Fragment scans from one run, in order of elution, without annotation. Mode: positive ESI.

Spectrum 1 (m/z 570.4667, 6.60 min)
	133.0888|0.125
	137.0577|0.092
	165.9140|0.085
	177.1152|0.096
	183.2219|0.088
	267.1844|0.088
	309.1977|0.129
	310.1376|0.096
	314.3745|0.107
	371.2264|0.246
	448.1806|0.088
	483.2928|0.085
	536.9936|0.088
	540.5146|0.096
	553.4317|1.000
	554.4345|0.441
	555.4299|0.129
	567.8134|0.099

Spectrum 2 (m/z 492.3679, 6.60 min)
	102.0634|0.092
	124.0874|0.107
	135.1142|0.095
	177.1137|0.141
	183.2111|0.103
	199.1292|0.130
	254.1437|0.092
	271.2653|0.092
	392.7554|0.198
	395.7275|0.118
	473.3703|0.095
	483.8505|1.000
	484.3508|0.405
	484.8520|0.195
	486.3244|0.229
	487.3288|0.103
	489.3660|0.134
	492.3626|0.546

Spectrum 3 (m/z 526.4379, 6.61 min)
	115.0561|0.060
	133.0867|0.107
	177.1137|0.122
	195.1209|0.054
	197.0949|0.058
	221.1384|0.101
	227.1284|0.093
	271.2594|0.091
	315.2903|0.060
	327.2026|0.338
	328.2017|0.165
	428.7654|0.062
	507.3755|0.153
	508.3720|0.087
	509.4041|0.882
	510.4096|0.130
	511.4037|0.082
	526.4306|1.000

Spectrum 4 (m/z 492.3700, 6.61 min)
	133.0860|0.238
	146.0980|0.089
	298.7393|0.093
	345.7464|0.097
	375.1879|0.089
	384.2346|0.138
	392.7459|0.264
	395.2333|0.212
	426.7628|0.100
	475.3364|0.104
	483.8482|0.550
	484.3540|0.539
	484.8470|0.368
	486.3321|0.260
	486.8318|0.201
	487.3290|0.145
	489.3628|0.089
	492.3651|1.000

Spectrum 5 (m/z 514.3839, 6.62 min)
	133.0852|0.149
	177.1058|0.069
	227.1187|0.067
	327.2018|0.056
	387.3093|0.058
	391.8653|0.052
	414.7666|0.054
	417.2442|0.050
	427.7697|0.056
	495.3873|0.303
	496.3951|0.119
	497.3849|0.056
	505.8636|0.218
	506.3657|0.319
	508.3351|0.091
	508.8447|0.087
	512.4149|1.000
	514.3805|0.298

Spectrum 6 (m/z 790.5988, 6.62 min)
	112.1215|0.083
	117.0867|0.070
	133.0855|0.073
	141.0927|0.073
	151.1000|0.080
	159.1194|0.073
	179.1410|0.080
	220.0860|0.067
	236.1362|0.064
	372.2462|0.077
	467.3727|0.080
	484.2565|0.077
	643.0578|0.067
	684.4002|0.099
	764.3306|0.077
	773.5588|0.121
	774.5660|0.086
	790.5901|1.000

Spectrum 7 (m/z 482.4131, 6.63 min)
	133.0855|0.227
	177.1115|0.261
	178.1126|0.074
	221.1347|0.055
	222.1386|0.046
	227.2410|0.046
	265.1662|0.053
	271.2647|0.059
	272.2639|0.053
	273.1809|0.055
	283.1743|0.505
	284.1726|0.050
	340.2089|0.051
	421.3427|0.067
	465.3792|1.000
	466.3805|0.300
	467.3868|0.071
	482.4061|0.213

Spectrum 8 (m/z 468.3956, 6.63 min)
	133.0858|0.344
	177.1130|0.361
	199.1264|0.117
	213.2205|0.095
	221.1388|0.252
	234.0358|0.077
	257.2492|0.175
	265.1660|0.120
	283.1750|0.166
	284.1815|0.146
	301.2712|0.117
	362.2245|0.235
	370.7272|0.103
	371.2328|0.086
	381.1908|0.112
	451.3634|1.000
	452.3638|0.146
	453.3626|0.112

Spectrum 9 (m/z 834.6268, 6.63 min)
	89.0592|0.024
	133.0855|0.063
	177.1101|0.041
	222.1050|0.023
	233.1789|0.024
	279.1909|0.027
	309.2035|0.023
	315.2952|0.023
	389.2601|0.024
	445.2938|0.024
	499.3445|0.027
	549.0436|0.027
	615.4351|0.024
	616.3874|0.024
	805.0039|0.027
	817.5831|0.043
	818.5889|0.054
	834.6148|1.000

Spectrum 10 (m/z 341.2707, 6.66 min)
	105.0342|0.155
	127.1110|0.062
	145.0209|0.055
	163.0743|0.275
	247.2417|0.062
	257.2402|0.047
	301.1322|0.050
	339.1094|0.052
	341.2669|1.000

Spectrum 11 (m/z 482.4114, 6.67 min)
	121.1068|0.071
	133.0871|0.153
	146.0954|0.088
	177.1140|0.320
	183.2137|0.074
	206.1104|0.074
	261.1161|0.079
	271.2613|0.096
	283.1763|0.493
	284.1803|0.187
	359.1863|0.085
	373.7126|0.076
	393.2554|0.119
	445.3690|0.074
	465.3789|1.000
	466.3852|0.244
	467.3804|0.105
	482.4051|0.468

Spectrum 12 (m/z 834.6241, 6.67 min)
	98.9857|0.055
	121.0696|0.055
	177.1104|0.048
	214.1333|0.046
	246.1819|0.048
	271.2586|0.061
	341.1626|0.055
	371.2607|0.046
	380.1431|0.048
	433.3219|0.046
	443.3030|0.046
	617.4043|0.057
	646.2828|0.048
	713.0368|0.061
	817.5735|0.102
	818.5889|0.134
	819.5714|0.048
	834.6143|1.000

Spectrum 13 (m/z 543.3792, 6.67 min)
	133.0993|0.075
	145.0592|0.078
	183.2164|0.082
	227.1255|0.092
	264.1414|0.096
	310.1725|0.078
	311.1971|0.126
	354.1989|0.082
	365.2708|0.078
	437.2001|0.078
	452.7545|0.089
	505.2769|0.082
	509.2397|0.099
	516.3575|0.085
	541.3535|0.140
	541.7862|0.078
	541.8423|0.133
	543.3723|1.000

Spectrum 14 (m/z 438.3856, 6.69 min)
	99.0787|0.092
	133.0864|0.171
	177.1120|0.179
	183.2044|0.096
	195.1224|0.304
	208.1161|0.092
	232.1235|0.092
	239.1492|0.900
	240.1488|0.154
	298.1964|0.092
	350.9708|0.096
	395.2015|0.092
	397.1525|0.137
	421.3499|1.000
	422.3562|0.458
	423.3513|0.100
	436.2570|0.096
	438.3794|0.112

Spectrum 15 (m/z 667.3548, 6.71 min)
	154.9736|0.080
	217.0937|0.084
	233.1547|0.071
	275.2057|0.071
	304.2212|0.074
	325.1991|0.501
	326.1962|0.093
	327.1885|0.071
	365.1331|0.489
	366.1407|0.183
	427.2970|0.071
	429.3790|0.068
	491.2496|0.074
	504.0581|0.077
	508.6571|0.068
	663.4670|0.431
	664.4653|1.000
	665.4755|0.283

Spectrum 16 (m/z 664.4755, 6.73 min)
	116.0778|0.096
	201.1488|0.087
	320.2039|0.092
	337.1064|0.087
	343.2300|0.170
	344.2363|0.101
	365.1373|0.385
	367.2461|0.092
	369.2108|0.087
	437.3338|0.087
	454.3557|0.087
	487.3490|0.119
	564.6478|0.105
	593.4121|0.092
	595.8749|0.096
	661.5264|0.138
	662.5138|0.105
	664.4720|1.000

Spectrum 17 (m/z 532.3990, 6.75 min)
	129.0642|0.055
	133.0815|0.050
	147.0778|0.053
	173.0993|0.053
	201.1151|0.066
	203.1559|0.053
	237.1028|0.074
	248.8944|0.061
	310.1701|0.079
	357.2417|0.055
	370.2087|0.055
	415.2314|0.058
	471.3118|0.055
	500.3961|0.055
	511.3920|0.055
	513.0298|0.061
	529.3655|0.066
	532.3931|1.000

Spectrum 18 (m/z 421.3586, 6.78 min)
	102.0132|0.082
	109.0607|0.098
	133.0879|0.285
	149.0226|0.082
	151.1006|0.086
	177.1135|0.312
	183.2077|0.121
	195.1208|0.082
	239.1496|1.000
	246.9938|0.113
	258.0348|0.086
	268.8802|0.090
	329.1558|0.121
	337.1098|0.082
	377.3297|0.152
	379.1517|0.098
	381.1014|0.094
	418.7466|0.090

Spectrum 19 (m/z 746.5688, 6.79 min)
	177.1130|0.072
	221.1348|0.057
	265.1659|0.045
	309.1853|0.066
	353.2243|0.032
	395.2216|0.036
	422.0894|0.032
	504.2186|0.034
	515.2155|0.036
	523.5615|0.032
	548.3249|0.031
	577.7998|0.032
	729.5367|0.191
	730.5402|0.031
	731.5283|0.038
	740.1749|0.031
	744.4353|0.036
	746.5612|1.000

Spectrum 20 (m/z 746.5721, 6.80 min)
	99.0451|0.038
	134.0924|0.043
	145.0952|0.040
	175.1006|0.038
	183.2088|0.038
	221.1391|0.070
	222.1405|0.047
	271.2686|0.042
	415.2608|0.045
	447.3140|0.040
	471.1409|0.042
	617.8345|0.040
	710.9258|0.043
	711.4426|0.045
	726.7570|0.049
	729.5354|0.138
	744.4203|0.047
	746.5627|1.000

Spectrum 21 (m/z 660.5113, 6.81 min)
	133.0861|0.078
	177.1127|0.061
	221.1401|0.030
	365.1328|0.037
	641.4871|0.062
	658.5106|1.000
	660.5146|0.109

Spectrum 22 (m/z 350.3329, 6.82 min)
	107.0725|0.097
	113.1342|0.055
	114.1304|0.061
	127.1469|0.123
	133.0836|0.071
	134.0902|0.055
	141.1613|0.061
	151.0962|1.000
	152.0995|0.129
	183.2132|0.058
	184.2191|0.061
	228.0766|0.061
	268.1506|0.061
	277.0029|0.074
	308.6761|0.084
	313.2970|0.074
	333.2996|0.264
	334.3031|0.068

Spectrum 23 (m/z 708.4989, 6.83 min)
	121.1048|0.149
	150.0973|0.179
	157.0970|0.142
	215.0801|0.164
	247.2064|0.142
	285.0919|0.142
	295.2515|0.157
	365.1359|0.843
	366.1371|0.142
	366.2065|0.179
	438.2821|0.164
	497.0481|0.149
	547.3450|0.157
	648.3120|0.142
	665.4376|0.149
	687.5036|0.112
	704.5424|0.097
	708.4944|1.000

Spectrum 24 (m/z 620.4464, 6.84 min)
	125.0972|0.105
	132.9827|0.092
	133.0836|0.180
	187.1149|0.101
	202.1622|0.092
	232.1297|0.088
	266.1650|0.105
	280.1585|0.088
	313.2652|0.088
	328.2655|0.083
	385.1876|0.110
	459.7278|0.088
	594.8544|0.061
	613.0898|0.088
	616.4870|0.162
	617.4869|0.079
	618.4149|0.127
	620.4385|1.000

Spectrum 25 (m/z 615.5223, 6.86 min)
	133.0846|0.380
	141.1635|0.164
	177.1094|0.313
	178.1151|0.186
	221.1459|0.239
	239.1517|0.209
	257.1125|0.164
	265.1663|0.179
	271.2620|0.276
	272.2680|0.179
	316.2984|0.261
	365.1301|0.164
	397.2356|0.201
	415.2548|0.455
	416.2560|0.224
	596.7721|0.179
	597.4567|1.000
	598.4669|0.463

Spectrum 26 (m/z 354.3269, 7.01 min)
	131.0890|1.000
	141.1093|0.961
	151.1001|0.846
	236.0141|0.731
	251.8544|0.846
	306.9320|0.923
	313.2857|0.731
	313.8532|0.731
	331.3140|0.500

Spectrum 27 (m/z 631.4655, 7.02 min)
	125.1350|0.086
	133.0848|0.143
	138.0908|0.086
	244.0996|0.090
	255.2479|0.114
	261.1085|0.306
	331.2186|0.098
	338.1024|0.086
	409.1256|0.257
	471.4992|0.135
	504.2677|0.086
	507.1964|0.110
	524.8177|0.098
	589.1235|0.086
	610.4098|0.127
	628.4685|0.086
	629.2327|1.000
	629.4724|0.147

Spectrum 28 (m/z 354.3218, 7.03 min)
	147.1090|0.260
	175.0717|0.301
	176.9365|0.274
	252.1131|0.301
	275.9449|0.274
	290.1391|0.274
	307.9218|0.260
	331.3018|0.192
	332.3086|0.288
	334.2976|0.274
	351.2243|0.274
	354.3184|1.000

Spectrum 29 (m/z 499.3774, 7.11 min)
	111.1154|0.076
	117.0931|0.076
	133.0864|0.153
	177.1103|0.147
	225.1166|0.076
	302.9048|0.074
	329.3109|0.079
	333.1862|0.113
	342.2102|0.082
	349.7801|0.094
	360.2839|0.091
	393.2478|0.074
	490.8619|0.541
	491.3597|0.343
	491.8589|0.105
	493.3390|0.193
	493.8375|0.184
	499.3729|1.000

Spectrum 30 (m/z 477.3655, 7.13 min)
	103.0198|0.081
	117.0954|0.078
	155.0950|0.081
	177.1096|0.088
	188.1008|0.159
	283.7441|0.081
	285.2867|0.088
	329.3047|0.112
	362.7223|0.115
	388.2178|0.088
	460.3313|0.081
	460.8413|0.081
	468.8483|1.000
	469.3493|0.302
	469.8451|0.156
	471.3214|0.488
	471.8236|0.410
	475.3063|0.098

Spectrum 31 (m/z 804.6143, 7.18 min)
	133.0859|0.075
	141.1116|0.075
	309.1927|0.078
	337.1135|0.098
	364.0030|0.075
	399.2514|0.098
	409.2245|0.086
	549.2674|0.086
	691.4476|0.082
	787.5862|0.102
	788.6183|0.051
	789.5966|0.141
	803.0648|0.078
	804.6065|1.000

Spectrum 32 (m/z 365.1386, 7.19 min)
	105.0333|0.069
	145.1048|0.066
	171.1065|0.066
	189.0426|0.060
	243.0967|0.063
	247.1532|0.063
	304.1934|0.060
	307.1862|0.057
	310.3478|0.080
	365.1351|1.000

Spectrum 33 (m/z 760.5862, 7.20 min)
	133.0848|0.056
	168.0979|0.053
	177.1104|0.095
	248.8502|0.058
	285.2731|0.051
	329.3074|0.066
	334.2396|0.056
	349.8806|0.068
	373.3384|0.056
	487.3487|0.051
	575.5273|0.051
	637.4634|0.044
	721.4181|0.051
	743.5522|0.107
	744.5591|0.078
	745.5528|0.039
	756.7839|0.034
	760.5773|1.000

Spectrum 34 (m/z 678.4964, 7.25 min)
	87.0759|0.435
	116.1033|0.674
	197.1337|0.435
	201.1175|0.435
	230.1467|0.456
	245.0695|0.413
	268.9159|0.413
	339.1880|0.413
	365.1367|1.000
	366.1402|0.500
	367.1502|0.435
	401.2677|0.413
	403.2934|0.435
	458.9221|0.413
	463.0883|0.435
	578.1722|0.413
	657.5162|0.717
	674.5306|0.739

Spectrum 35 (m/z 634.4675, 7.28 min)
	117.0866|0.815
	131.0661|0.778
	147.0535|0.741
	161.0966|1.000
	292.1236|0.741
	303.1539|0.704
	403.2896|0.704
	415.2388|0.963
	463.9275|0.741
	465.3846|0.741
	483.7912|0.963
	526.2214|0.778
	573.3542|0.704
	588.3082|0.741
	630.4924|0.630
	632.4141|0.482
	632.5180|0.556

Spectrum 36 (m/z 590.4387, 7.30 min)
	110.1054|1.000
	183.1062|0.880
	206.9247|0.760
	223.0511|0.800
	263.1247|0.800
	269.2584|0.760
	303.1919|0.800
	303.2334|0.800
	411.3707|0.760
	508.9572|0.760
	514.0427|0.760
	525.7517|0.920
	570.4564|0.840
	577.3886|0.800
	587.4838|0.760
	588.4962|0.800

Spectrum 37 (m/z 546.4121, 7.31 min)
	152.9900|0.687
	237.1514|0.625
	267.1616|0.594
	292.9328|0.657
	311.9433|0.657
	335.1786|0.563
	374.1164|0.687
	379.1825|0.750
	411.0603|0.781
	472.2808|1.000
	504.2184|0.750
	525.3415|0.719

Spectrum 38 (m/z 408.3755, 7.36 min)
	95.0906|0.110
	133.0856|0.136
	141.0714|0.065
	141.1635|0.061
	177.1107|0.091
	195.1238|0.363
	196.1252|0.065
	197.2262|0.084
	241.2502|0.045
	278.8256|0.074
	330.1953|0.061
	343.2185|0.074
	391.3418|1.000
	391.4716|0.074
	392.3432|0.188
	393.3420|0.052

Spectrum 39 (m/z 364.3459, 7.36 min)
	133.0863|0.250
	151.0948|1.000
	158.9613|0.350
	163.0708|0.417
	189.0726|0.317
	243.0938|0.300
	325.1911|0.283
	328.9393|0.417
	343.0565|0.400
	347.3170|0.250
	355.0724|0.367

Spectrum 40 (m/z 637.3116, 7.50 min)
	105.0720|0.091
	117.0738|0.128
	151.0145|0.082
	161.0916|0.091
	163.0176|0.091
	165.0905|0.082
	207.1051|0.099
	221.1343|0.082
	224.0791|0.103
	239.0444|0.140
	283.1080|0.086
	337.0275|0.251
	351.2430|0.103
	394.0877|0.086
	453.4871|0.095
	581.2397|0.111
	582.2462|0.152
	637.3055|1.000

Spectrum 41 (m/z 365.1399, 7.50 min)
	107.9631|0.055
	251.8386|0.052
	257.8688|0.060
	295.8735|0.065
	308.1767|0.071
	336.8946|0.052
	352.2087|0.063
	363.0769|0.057
	363.2183|0.055
	365.1375|1.000

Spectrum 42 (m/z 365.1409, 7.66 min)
	107.9652|0.056
	192.9387|0.033
	211.2024|0.031
	243.1006|0.047
	315.2919|0.031
	326.1510|0.038
	327.0169|0.034
	363.2708|0.043
	365.1365|1.000

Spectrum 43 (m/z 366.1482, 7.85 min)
	149.0225|1.000
	160.9906|0.913
	243.0929|0.696
	244.0995|0.739
	325.1964|0.826

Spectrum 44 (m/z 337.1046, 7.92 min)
	170.1612|0.050
	292.8479|0.042
	297.0648|0.042
	315.6859|0.052
	335.1795|0.055
	337.1048|1.000

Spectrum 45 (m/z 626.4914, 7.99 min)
	145.0998|0.590
	151.0949|0.564
	161.0796|0.692
	163.0737|0.615
	177.1124|0.513
	207.0247|0.564
	221.1251|0.615
	273.2366|0.590
	283.2682|0.590
	295.1759|0.487
	331.8083|0.538
	356.0619|0.590
	371.2251|1.000
	494.3516|0.590
	542.7212|0.513
	581.4592|0.718
	582.5161|0.564
	621.3972|0.564

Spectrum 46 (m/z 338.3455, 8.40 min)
	100.0747|0.525
	109.0981|0.575
	123.9391|0.525
	137.1318|0.600
	139.1559|0.675
	141.9868|0.475
	144.1055|0.675
	170.1586|0.500
	197.9751|0.500
	212.2119|0.725
	226.2187|0.725
	241.2194|0.475
	255.0352|0.600
	303.1678|0.475
	303.3078|1.000
	318.8922|0.625
	321.3110|0.550
	322.3260|0.525

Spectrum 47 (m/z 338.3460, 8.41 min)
	114.0926|0.165
	125.0950|0.143
	128.1078|0.158
	142.1219|0.338
	167.1456|0.180
	170.1508|0.150
	191.1808|0.263
	212.2032|0.150
	213.2036|0.158
	223.2443|0.143
	261.2513|0.158
	287.1567|0.150
	303.3023|0.180
	305.2797|0.143
	319.2190|0.143
	321.3163|0.286
	321.3646|0.143
	338.3438|1.000

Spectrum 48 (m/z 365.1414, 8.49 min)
	123.9413|0.026
	139.1465|0.020
	175.1480|0.020
	226.9489|0.020
	226.9878|0.021
	243.1143|0.026
	244.0996|0.029
	279.1976|0.025
	320.2925|0.022
	365.1369|1.000

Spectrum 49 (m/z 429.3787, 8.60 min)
	108.0560|0.058
	108.0911|0.070
	122.1022|0.058
	129.9904|0.064
	130.9682|0.055
	131.0812|0.061
	133.0652|0.067
	151.0266|0.058
	155.0726|0.055
	159.1218|0.055
	226.9475|0.128
	228.0133|0.064
	233.1242|0.061
	243.1996|0.067
	317.2079|0.058
	375.2517|0.058
	415.1416|0.067
	429.3742|1.000

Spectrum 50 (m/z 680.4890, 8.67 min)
	327.0819|0.156
	337.1017|0.193
	338.1070|0.115
	365.1329|0.402
	366.1327|0.250
	383.1425|0.365
	384.3162|0.123
	385.1367|0.205
	409.3273|0.135
	411.3453|0.156
	439.2040|0.394
	440.2095|0.131
	495.2700|0.131
	607.3942|0.139
	663.4526|1.000
	664.4561|0.672
	666.4614|0.119
	677.5281|0.123

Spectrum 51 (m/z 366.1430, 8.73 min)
	127.1492|0.163
	145.1001|0.170
	151.0995|0.148
	201.1629|0.141
	216.8332|0.148
	324.3225|0.148
	366.1378|1.000

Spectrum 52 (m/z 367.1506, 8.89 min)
	128.9512|0.034
	334.2943|0.033
	365.1360|1.000

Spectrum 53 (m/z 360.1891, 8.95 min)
	105.0348|0.274
	106.0361|0.063
	125.0972|0.063
	129.9872|0.050
	158.9639|0.076
	163.0751|1.000
	163.1014|0.053
	164.0780|0.195
	277.0889|0.055

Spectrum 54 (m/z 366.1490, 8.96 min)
	147.0488|0.840
	244.0954|0.880
	304.1830|0.840
	347.3082|1.000

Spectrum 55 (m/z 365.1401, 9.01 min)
	129.9893|0.013
	143.8669|0.016
	147.1211|0.016
	151.0903|0.013
	158.9628|0.022
	161.9836|0.013
	164.0757|0.014
	177.1323|0.013
	198.0730|0.014
	225.1077|0.015
	233.0758|0.013
	242.8557|0.015
	243.1068|0.020
	261.9876|0.014
	281.1344|0.013
	345.3251|0.013
	349.1930|0.014
	365.1370|1.000

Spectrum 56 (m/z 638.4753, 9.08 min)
	115.1145|0.133
	117.0906|0.142
	157.1245|0.117
	173.1549|0.187
	301.2223|0.084
	326.2625|0.078
	339.2950|0.108
	366.2828|0.084
	453.3393|0.084
	613.5828|0.078
	626.9792|0.229
	627.4811|0.241
	628.0001|0.108
	630.7657|0.093
	635.4902|1.000
	635.9915|0.618
	636.4879|0.340
	638.4662|0.967

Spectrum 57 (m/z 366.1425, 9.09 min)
	107.9673|0.109
	129.9874|0.125
	151.0991|0.198
	165.1289|0.109
	185.1270|0.135
	204.8881|0.104
	243.1007|0.089
	244.0999|0.172
	250.9656|0.099
	364.2973|0.099
	366.1401|1.000

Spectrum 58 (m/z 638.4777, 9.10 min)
	115.1116|0.430
	117.0918|0.227
	173.1520|0.180
	186.1427|0.195
	233.1756|0.234
	249.2456|0.195
	270.7222|0.188
	330.2571|0.180
	609.5706|0.188
	626.9675|0.297
	627.4736|0.359
	627.9767|0.250
	630.9802|0.211
	635.4907|0.891
	635.5954|0.188
	635.9944|0.852
	636.4955|0.539
	638.4713|1.000

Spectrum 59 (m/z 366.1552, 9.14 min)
	159.1194|0.834
	165.0829|0.875
	252.8746|1.000
	253.8714|0.917
	301.3050|0.875
	303.1403|0.917

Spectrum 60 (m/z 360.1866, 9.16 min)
	105.0335|0.209
	106.0368|0.033
	107.9651|0.036
	163.0753|1.000
	164.0773|0.131
	226.9535|0.033
	269.9211|0.034

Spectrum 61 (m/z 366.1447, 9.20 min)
	214.9491|0.613
	243.1031|1.000
	276.9270|0.774

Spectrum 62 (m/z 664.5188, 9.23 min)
	107.0870|0.071
	173.1553|0.074
	289.2459|0.080
	292.2090|0.077
	319.7452|0.077
	327.7638|0.083
	488.3241|0.077
	555.1968|0.077
	601.4450|0.089
	656.0025|0.180
	656.4918|0.139
	657.0014|0.180
	660.7026|0.074
	661.5366|0.305
	661.6354|0.080
	661.9603|0.086
	662.5456|0.216
	664.5104|1.000

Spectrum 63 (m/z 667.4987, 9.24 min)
	116.1143|0.168
	173.1530|0.292
	175.1359|0.119
	233.1792|0.129
	289.2428|0.143
	299.2484|0.119
	467.7644|0.139
	611.5605|0.119
	622.9508|0.114
	647.6293|0.148
	655.9969|0.188
	656.4861|0.119
	660.1304|0.114
	664.5093|0.935
	665.0137|1.000
	665.5139|0.633
	665.6586|0.124
	667.4899|0.931

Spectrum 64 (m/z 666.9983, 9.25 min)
	115.0768|0.073
	115.1118|0.133
	173.1526|0.090
	215.1854|0.073
	231.1934|0.126
	232.1968|0.096
	233.1766|0.086
	264.2756|0.073
	269.7258|0.116
	349.2827|0.080
	429.2808|0.100
	620.8342|0.086
	656.0069|0.159
	656.5001|0.143
	656.9966|0.203
	664.1655|0.130
	664.5107|1.000
	665.0136|0.920

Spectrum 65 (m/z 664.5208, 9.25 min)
	115.1129|0.139
	173.1542|0.142
	176.1391|0.081
	203.1220|0.078
	231.1951|0.081
	233.1895|0.085
	272.6987|0.156
	322.9030|0.078
	327.7764|0.081
	367.2769|0.081
	369.2532|0.129
	424.3560|0.081
	655.9955|0.122
	656.4930|0.125
	661.5422|0.346
	661.8382|0.081
	662.5449|0.119
	664.5110|1.000

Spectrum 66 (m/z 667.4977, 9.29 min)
	117.0910|0.191
	173.1540|0.124
	175.1324|0.081
	241.2104|0.070
	250.2550|0.070
	251.1912|0.067
	467.3086|0.070
	655.9999|0.102
	656.5038|0.180
	658.4591|0.159
	658.9894|0.156
	664.2783|0.070
	664.4330|0.081
	664.5129|0.992
	664.5711|0.094
	665.0134|0.833
	665.5117|0.444
	667.4912|1.000

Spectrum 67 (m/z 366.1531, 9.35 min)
	135.8548|1.000
	189.0973|0.840
	240.2724|0.840
	241.2163|0.920
	243.0946|0.760
	244.1028|0.840
	273.0956|0.840

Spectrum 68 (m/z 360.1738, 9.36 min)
	105.0329|0.237
	107.9660|0.062
	163.0759|1.000
	164.0773|0.108
	165.0828|0.050
	317.1904|0.034
	339.2157|0.031

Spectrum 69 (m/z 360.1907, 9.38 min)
	105.0332|0.146
	131.0845|0.031
	135.0465|0.034
	163.0757|1.000
	164.0783|0.112
	165.0779|0.038
	205.0789|0.033
	225.1109|0.033

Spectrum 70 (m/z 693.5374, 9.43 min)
	147.0535|0.075
	173.1539|0.166
	174.1575|0.071
	205.1241|0.075
	227.2065|0.075
	231.1985|0.071
	255.2320|0.127
	270.7253|0.091
	295.1542|0.075
	371.2494|0.071
	677.1766|0.075
	685.0162|0.120
	685.5170|0.081
	687.9973|0.107
	689.9009|0.075
	690.6172|0.110
	691.6036|0.110
	693.5322|1.000

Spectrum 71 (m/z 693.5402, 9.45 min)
	115.1085|0.057
	173.1541|0.097
	255.2324|0.065
	256.2272|0.067
	371.2686|0.051
	387.2779|0.065
	550.0643|0.049
	675.6512|0.047
	685.0141|0.075
	685.5176|0.075
	685.6589|0.051
	686.0125|0.099
	687.2558|0.055
	688.0065|0.077
	690.6259|0.162
	691.5543|0.057
	691.6146|0.083
	693.5300|1.000

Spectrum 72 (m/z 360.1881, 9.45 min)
	105.0330|0.309
	106.0370|0.057
	163.0752|1.000
	164.0768|0.138
	164.1033|0.054
	252.1162|0.051
	296.2086|0.057
	358.2828|0.057

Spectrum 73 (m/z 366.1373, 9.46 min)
	113.0856|0.076
	141.1069|0.079
	164.1084|0.072
	243.0967|0.155
	252.8681|0.093
	366.1397|1.000

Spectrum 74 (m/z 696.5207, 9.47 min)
	115.1106|0.108
	117.0926|0.087
	134.1154|0.068
	173.1526|0.187
	231.1952|0.081
	281.2310|0.068
	291.2170|0.130
	308.2533|0.068
	310.3127|0.084
	685.0112|0.095
	686.0215|0.103
	688.5152|0.095
	693.4456|0.070
	693.5274|1.000
	694.0323|0.764
	694.5333|0.428
	694.6022|0.111
	694.6732|0.087

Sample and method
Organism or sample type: Homo sapiens
Instrument: maXis
This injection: material: skin swab
Title: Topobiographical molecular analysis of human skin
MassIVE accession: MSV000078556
